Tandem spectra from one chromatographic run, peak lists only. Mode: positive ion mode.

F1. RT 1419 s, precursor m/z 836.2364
strong (>30%): 357.098 356.107 355.071 358.081 776.701
medium (5-30%): 359.062 283.081 505.122 777.683 281.049 431.143 507.100 506.169 282.052 819.286 432.067 268.976 433.111 267.018 504.179 285.011 299.022 430.185 284.092
weak (<5%): 579.219 581.136 221.092 343.061 417.129 503.131 429.169 300.994 267.997 818.595 341.056 287.116

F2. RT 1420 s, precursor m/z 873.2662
strong (>30%): 829.768 731.703 813.719 814.789 732.720 830.794
medium (5-30%): 690.712 537.441 864.890 855.208 506.297 837.843 689.846 560.346 557.241 777.808 797.061 855.985 768.225 771.602 198.166 861.800 504.395 687.781 577.731 616.537 776.879 330.193 827.619 575.345 627.910 799.061
weak (<5%): 555.381 595.609 455.257 210.107

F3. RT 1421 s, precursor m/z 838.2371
strong (>30%): 654.616 778.609
medium (5-30%): 146.982 655.621 357.068 632.632 779.615
weak (<5%): 358.069 359.066 283.048 149.045 223.081 221.085 301.058 356.069 222.085 151.042 282.052

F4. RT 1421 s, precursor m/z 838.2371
strong (>30%): 778.667 779.642
medium (5-30%): 357.083 359.077 358.069 356.073
weak (<5%): 355.081 507.101 654.691 283.040 360.059 821.271

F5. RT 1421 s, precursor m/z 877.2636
strong (>30%): 736.736 838.891 735.841 818.640 816.822 817.645 789.034 837.908 341.070
medium (5-30%): 637.364 694.654 789.956 534.966 549.560 859.163 401.050 855.102 577.503 603.795 538.495 641.409 835.480 517.614 650.570 596.180 852.849 726.203 475.926 809.948 184.193 845.506 490.488 605.715 661.331 309.095 828.777

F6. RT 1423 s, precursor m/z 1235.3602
strong (>30%): 1187.289 1186.234 429.125 1201.251 504.213
medium (5-30%): 1187.958 431.044 355.104 822.800 828.332 926.130 1111.421 355.974 430.150 577.545 281.032 295.062 341.006 357.230 1010.286 325.351 503.182 415.109 521.141 265.003 1201.891
weak (<5%): 840.647 501.814 370.105 976.875 1147.807 838.293 1171.477 763.538 879.266 1113.331

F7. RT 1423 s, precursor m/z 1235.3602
strong (>30%): 1185.651 355.106 503.248
medium (5-30%): 504.150 429.185 1200.419 1186.490 356.099 1027.366 341.055 281.170 839.149 371.110 1073.237 1148.891 632.871 430.105 1144.143 827.949 282.123 1145.235 1216.975 1131.051 269.175
weak (<5%): 1170.394 939.062 1042.335 326.125 890.318 1104.733 1043.188 342.129 268.066 1057.164 804.886 683.276

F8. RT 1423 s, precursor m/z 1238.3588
strong (>30%): 1189.278 1203.390
medium (5-30%): 431.159 431.761 281.151 912.546 875.444 729.504 1188.243 429.274 1116.467 506.006 1198.670 355.116 504.153 356.295 1189.879 1219.006 357.022 1222.059 433.415 1202.030 505.281 415.006 325.067 374.168 519.016 387.214 967.327
weak (<5%): 702.800 815.878 343.869 342.238 341.159 507.354 283.125

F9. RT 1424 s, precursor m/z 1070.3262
strong (>30%): 957.528 355.070 285.010 359.029 341.018
medium (5-30%): 958.527 281.051 299.062 901.470 266.998 956.524 149.046 225.044 1013.603 900.456 223.067 426.507 646.419 274.234 236.254 123.926 627.429 576.716 1059.714 344.243 244.090 190.037
weak (<5%): 956.864 643.670 95.905 547.500 495.327 915.079 145.979

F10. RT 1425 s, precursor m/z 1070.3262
strong (>30%): 371.128 445.136 1013.768 355.117 429.125 341.030 519.150
medium (5-30%): 325.025 281.110 1014.774 267.039 503.225 1013.035 957.790 285.074 359.005 251.000 415.062 593.163 269.022 299.077 1054.302
weak (<5%): 265.022 966.150 327.069 982.408 446.129 667.369 429.765 341.683

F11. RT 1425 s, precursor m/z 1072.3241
strong (>30%): 355.077 371.075 445.057 446.135 372.121 429.120 447.206 357.185 341.001 373.126 430.094 356.149 281.086
medium (5-30%): 325.103 359.098 431.184 519.143 521.227 503.202 266.988 520.245 327.063 269.072 342.021 285.147 343.163 505.107 283.162 504.221 250.988 282.116 1054.282 415.024 361.047 299.097 984.938

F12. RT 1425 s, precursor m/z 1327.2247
strong (>30%): 1293.209 1277.105 1205.236 1243.428 1277.927 1164.295 1115.236 1189.210
medium (5-30%): 1224.040 1221.304 1203.362 1269.920 893.415 1219.477 807.628 1266.058 1064.312 1100.173 795.638 790.845 916.955 996.399 835.404 1202.565 1279.298 641.472 581.496 463.140 937.297 988.228 1099.405 1263.291 938.959 854.775 1278.597 1220.456

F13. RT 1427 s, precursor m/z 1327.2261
strong (>30%): 1292.364 1204.252 1276.246 1278.327 1188.247 1113.664 1187.055 1283.145 1310.142
medium (5-30%): 837.783 1166.713 1086.386 1099.860 1327.228 1242.597 1201.293 1267.496 1223.144 1290.224 1157.866 1000.738 1205.037 1294.470 1118.425 1130.329 838.767 1269.182 1238.660 1099.117 1275.262 883.495 1300.409 1135.232 1265.029 1202.226 1235.215

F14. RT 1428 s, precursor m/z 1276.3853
strong (>30%): 1188.136 1114.140
medium (5-30%): 1100.261 1217.032 835.993 1099.208 1186.539 1241.090 966.326 1025.965 1240.097 952.248 1112.659 1025.138
weak (<5%): 1054.346 1216.159 817.187 1053.305 1040.281 1191.286 980.468 854.833 1234.942 851.841 993.502 572.247 1225.061 1246.397 937.818 837.975 429.359 1223.328 626.375 811.767 849.956 580.482

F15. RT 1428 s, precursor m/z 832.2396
strong (>30%): 355.070 221.084 281.051 299.062 149.045
medium (5-30%): 285.010 341.018 415.037 359.029 239.095 225.043 400.985 266.999 344.978 147.066 326.965 429.089 167.056
weak (<5%): 418.995 207.033 184.074 223.064

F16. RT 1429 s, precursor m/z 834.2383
strong (>30%): 355.070 149.045 357.068 221.084 299.062 356.070 281.051 225.043
medium (5-30%): 285.010 359.028 283.048 239.095 341.018 417.034 282.052 415.038 300.063 301.059 361.026 223.081 343.014 287.006 222.086 416.040 402.985 342.019 360.030 286.008 400.985 184.074 151.041 267.000 147.065 401.987 240.097 207.033

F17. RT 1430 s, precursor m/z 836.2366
strong (>30%): 652.602 653.604 776.594
medium (5-30%): 357.068 146.982 355.070 356.070 149.045 777.592 221.085 301.058 358.067 281.051 300.062 283.050 299.061 359.062 417.037 343.016 285.011 225.044
weak (<5%): 223.082 282.053 341.016 222.085 361.025 287.007 239.095 151.042 402.978 147.066 167.055 342.016 418.038 284.048 184.073

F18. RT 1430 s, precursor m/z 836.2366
strong (>30%): 776.734 777.710
medium (5-30%): 357.097 355.170 358.176 356.167 359.124
weak (<5%): 652.811 283.117 505.176 507.223 281.130 653.776 282.095 433.222 504.177

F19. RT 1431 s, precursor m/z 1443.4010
strong (>30%): 1409.451 1408.789 1407.957 355.102 429.122
medium (5-30%): 430.164 431.122 503.150 504.207 1406.777 505.175 341.104 356.178 446.163 373.174 1171.436 1355.979 325.023 369.166 359.102 897.956 653.237 1393.109 1170.636
weak (<5%): 573.458 1392.364 534.928 445.237 327.863 415.117 1187.214 519.202 578.182 1372.639 1188.136 342.061

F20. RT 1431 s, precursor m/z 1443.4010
strong (>30%): 1407.903 1408.539 355.021 429.120
medium (5-30%): 430.162 503.159 1406.201 1406.958 822.650 356.048 369.265 1404.623 1355.095 1392.386 1391.451 895.492 504.078 577.016 445.087 520.302 1386.640 1170.386 342.100 340.989
weak (<5%): 325.003 547.552 872.709 725.953 371.177 326.930 519.314 400.965 783.572 577.623 1385.870 821.642

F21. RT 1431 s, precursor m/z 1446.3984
strong (>30%): 1411.215 1410.223
medium (5-30%): 429.111 355.052 431.130 356.156 341.096 503.333 430.291 432.150 357.075 505.194 326.974 342.157 504.042 445.086 1409.088 1394.398 1358.056
weak (<5%): 507.190 1400.536 1395.098 415.034 1189.471 324.957 361.166 1149.799 1185.957 950.289 326.126 433.027 813.609 296.979 369.037 328.692 446.344

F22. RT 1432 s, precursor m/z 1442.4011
strong (>30%): 1407.416 429.065 1406.671 503.162 355.193 1405.730
medium (5-30%): 341.074 1354.076 445.113 895.559 359.084 1009.299 651.107 371.085 1404.463 1220.023 1167.243 1368.153 1388.491 1157.990
weak (<5%): 1185.711 325.093 1336.594 577.205 1037.520 798.366 1389.344 1093.468 1192.200 978.233 1403.822 1279.897 415.168 326.867 1019.872 1390.255

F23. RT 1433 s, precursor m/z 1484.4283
strong (>30%): 1394.147 787.582 790.826 892.215 1322.639 1467.396 1131.800 1151.892 1425.155

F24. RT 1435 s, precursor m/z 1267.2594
strong (>30%): 1217.289 1233.175
medium (5-30%): 1129.325 1216.631 866.336 1179.877 1205.443 1161.194 1071.249 1160.586 867.330 1055.235 957.103 1141.893 400.915 1012.088 1113.127 467.442 1127.287 794.933 1145.275 1178.196 370.272 966.213 1207.017 925.864 1018.024 847.202 827.808 1229.592 1057.447 819.042 1080.117
weak (<5%): 861.422 1144.558 744.812

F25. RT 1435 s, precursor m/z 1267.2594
strong (>30%): 1216.085 1232.230 1128.217 1178.931 1216.695 1040.175
medium (5-30%): 1252.903 1180.032 1209.011 789.377 1250.524 984.883 1213.055 537.125 1017.855 454.347 1194.223 796.145 1012.014 637.708 1230.825 825.103 841.906 1251.228 903.867 1177.969 401.404 618.678 1160.164 909.636 965.897 1190.384 944.182 1075.145 1116.342 1208.140

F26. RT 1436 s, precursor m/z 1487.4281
strong (>30%): 1399.008 1397.477 673.743 1189.432 1428.094 1231.747 1372.650 1375.334 1445.411
medium (5-30%): 1264.622 1236.045 1469.012 1382.807 1017.121 1057.250 1223.519 1413.062 1089.178 1469.617 1022.693 1232.682 1295.269 1441.915 1381.074 756.647 836.172 922.480 1310.801 923.483 585.508 1167.771 1382.095 1396.387

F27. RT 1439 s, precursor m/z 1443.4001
strong (>30%): 1409.573 1356.131 503.466 1408.687 897.544 355.127 429.122 341.055
medium (5-30%): 871.679 847.620 357.156 1321.289 821.462 1393.206 431.191 823.881 1336.728 417.137 1406.404 505.288 1169.000 1283.156 873.681 416.083 573.597 1407.475 822.670 1395.026 1267.112 838.374 1222.902 599.789 1391.231 1247.222 371.151 1355.225

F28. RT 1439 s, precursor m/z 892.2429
strong (>30%): 355.071 341.018 359.029 221.085 281.051 149.045 299.062 225.043 429.089 285.010
medium (5-30%): 239.095 415.037 400.985 266.999 344.977 147.066 207.033 418.996 167.056 326.966 475.003
weak (<5%): 295.104 209.012 324.987 489.057 223.064 342.998 184.073 283.030

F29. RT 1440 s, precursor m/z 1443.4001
strong (>30%): 1355.252 1408.528 1407.851 429.215 355.181 847.701 503.171
medium (5-30%): 1267.266 897.773 1406.784 1353.499 1354.399 430.183 1221.175 845.747 1356.080 1185.820 356.058 416.055 821.547 888.384 1392.210 879.937 896.276 1250.748 1337.334 1281.500 1222.140 1336.336 966.468 1243.544 1413.560 1352.205 1088.125 794.960 1147.166

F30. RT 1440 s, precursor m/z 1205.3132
strong (>30%): 371.103 341.038 354.923 446.166 445.247 429.192 1117.992 372.211 431.121 373.147 430.164 1155.256 281.067 342.183 520.301 357.196
medium (5-30%): 356.227 324.999 1067.113 1191.972 1118.961 447.215 343.086 269.065 503.065 1187.999 505.032 1116.474 990.724 285.059 283.018 267.933 360.017 282.141 668.207 250.028

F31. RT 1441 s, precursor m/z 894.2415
strong (>30%): 355.070 221.085 341.018 149.045 359.029 281.052 225.044 357.068 299.062 343.017 356.071 285.010 184.074 361.027 360.029 342.019
medium (5-30%): 239.095 429.088 431.088 282.053 430.091 417.034 222.085 223.081 301.060 283.048 266.999 207.033 300.062 167.056 415.035 287.007 147.066 402.987 416.038 400.985

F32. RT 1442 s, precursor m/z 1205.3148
strong (>30%): 371.086 1116.716 445.314 355.142 446.183 429.179 341.084 356.080 372.230 1117.388 1118.054
medium (5-30%): 267.067 430.202 342.091 281.183 983.296 415.140 1043.135 282.140 1029.209 325.253 299.112 1158.897 984.087 1156.997 1161.866 248.957 519.258 503.215 1186.934 501.508 504.128 251.057 723.997 268.947 1190.828

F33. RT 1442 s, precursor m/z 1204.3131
strong (>30%): 355.135 371.208 445.059 429.156 1116.129 281.129
medium (5-30%): 341.038 519.270 1116.990 325.112 285.054 503.170 267.127 1042.230 1114.491 1041.374 429.781 1187.650 251.172 269.019 445.682 1144.067 670.043 415.164 746.505 954.062
weak (<5%): 1028.354 729.181 1188.359 1171.618 1100.198 428.184 987.868 1117.612 327.002 1141.921

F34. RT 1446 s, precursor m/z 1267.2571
strong (>30%): 1233.030 1179.918 1217.382 1161.188 1181.005
medium (5-30%): 824.680 1129.305 1208.472 1055.474 1218.977 361.051 746.707 1235.817 1251.750 595.083 1237.875 1080.622 865.115 759.152 1153.768 1177.878 841.133 519.216 1250.698 446.466 1178.959 355.259 564.291 1138.184 981.540 1249.808 432.768 1171.015 714.384 745.406 1186.772

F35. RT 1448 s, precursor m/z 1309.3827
strong (>30%): 1261.247 355.082 429.293 1260.192
medium (5-30%): 505.249 1275.439 356.082 504.156 341.016 1222.179 357.104 430.247 431.235 281.114 503.129 1088.045 296.146 282.111 1274.736 965.213 1244.993 325.095
weak (<5%): 799.202 327.099 283.209 1223.054 1262.102 1148.072 371.185 1113.301 1099.221 342.297 800.380 373.170 905.552 890.300

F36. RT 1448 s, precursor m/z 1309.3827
strong (>30%): 1260.184 355.160 429.238
medium (5-30%): 503.184 1221.125 356.194 430.133 1258.986 341.123 504.228 1274.513 282.225 1244.105 371.122 445.436 1242.704
weak (<5%): 1133.203 1260.916 1293.347 1022.527 325.011 578.242 326.051 1037.509 1087.170 281.029 1291.116 359.069 799.422 936.116 415.210 1202.203 327.042 1029.667 311.315 265.177

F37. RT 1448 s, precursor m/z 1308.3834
strong (>30%): 1259.132 429.065 355.153 1273.338
medium (5-30%): 503.173 341.065 1220.136 577.316 1257.597 1146.097 1132.019 281.105 325.148 1221.407 1243.564 1051.526 1021.383 1251.872 455.287
weak (<5%): 968.970 1203.985 1053.927 299.025 977.516 445.208 1274.844 371.171 955.554 655.039 1086.058 1241.553 1068.305 763.918 999.166 1036.597 640.742

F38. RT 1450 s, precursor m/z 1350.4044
strong (>30%): 1263.092 1333.293 1219.630
medium (5-30%): 1309.537 995.880 1145.085 1291.066 1321.048 1011.791 1341.643 1159.229 804.599 1110.138 649.600 1274.286 843.673 1030.866 1277.054 465.198 1257.372 1289.131 1334.066 1265.321 923.781 1294.814 1267.708 758.233 1092.917 1101.205 965.286 1339.103 1266.508 951.446
weak (<5%): 369.245 857.690

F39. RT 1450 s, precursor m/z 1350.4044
strong (>30%): 1350.408 1262.275 1290.376
medium (5-30%): 1188.148 1261.658 1220.796 1114.705 1100.027 1174.521 1234.422 1237.521 982.683 1113.022 1162.784 1015.181 1085.984 325.021 1275.293 429.155 1291.992 1307.107 795.674 1306.115 1292.841 851.817 1272.279 1085.242 1256.935 1208.091 1165.252 1204.230 1179.115 1128.333 682.527 598.508 763.613

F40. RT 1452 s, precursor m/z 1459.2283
strong (>30%): 1336.185 1424.163
medium (5-30%): 1322.157 1352.184 1410.311 1248.179 1335.260 1234.070 1442.063 1425.961 1351.370 1247.321 1409.485 1160.121 1262.323 1320.997 1233.411 1174.042
weak (<5%): 1159.279 867.585 1337.068 1261.157 894.604 1203.930 1086.054 868.497 1100.268

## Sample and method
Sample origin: Homo sapiens
MS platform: LTQ Orbitrap Velos
Time: 24 h
Method: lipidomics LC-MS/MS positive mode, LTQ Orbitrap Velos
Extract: chloroform/methanol lipid phase (MPLEx)
Treatment: Ebola virus infection
Material: hepatocarcinoma cell line cells
Project: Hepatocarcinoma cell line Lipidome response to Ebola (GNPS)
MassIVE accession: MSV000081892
